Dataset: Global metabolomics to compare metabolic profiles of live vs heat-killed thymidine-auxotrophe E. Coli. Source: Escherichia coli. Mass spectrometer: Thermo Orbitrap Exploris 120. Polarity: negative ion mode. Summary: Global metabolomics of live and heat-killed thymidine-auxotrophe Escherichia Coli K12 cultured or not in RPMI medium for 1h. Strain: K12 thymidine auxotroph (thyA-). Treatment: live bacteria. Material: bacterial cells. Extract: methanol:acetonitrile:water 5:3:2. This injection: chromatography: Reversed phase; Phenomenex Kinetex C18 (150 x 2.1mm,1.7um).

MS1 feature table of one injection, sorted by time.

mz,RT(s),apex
389.168,34,6.9e4
401.025,34,6.3e4
326.989,34,6.1e4
216.928,34,6.6e5
370.979,34,6.1e5
412.882,34,5.5e5
390.900,34,5.2e5
343.091,34,5.1e5
329.076,34,3.7e5
213.088,34,3.7e5
380.939,34,1.7e5
510.859,34,1.7e5
447.818,34,1.6e5
290.099,34,1.4e5
446.820,34,1.1e5
441.068,34,1.1e5
539.045,34,1.1e5
517.998,34,1.0e5
385.818,34,9.6e4
500.972,34,8.2e4
661.046,34,7.7e4
131.083,34,6.9e4
363.982,34,6.9e4
427.052,34,6.8e4
264.952,34,4.9e5
147.030,34,4.4e5
193.035,34,3.4e5
102.056,34,3.2e5
174.041,34,2.8e5
150.890,34,2.5e5
335.039,34,2.3e5
287.841,34,2.2e5
72.993,34,2.2e5
229.012,34,1.9e5
138.890,34,1.7e5
210.910,34,1.7e5
277.033,34,1.6e5
257.078,34,1.4e5
180.900,34,1.2e5
423.055,34,1.1e5
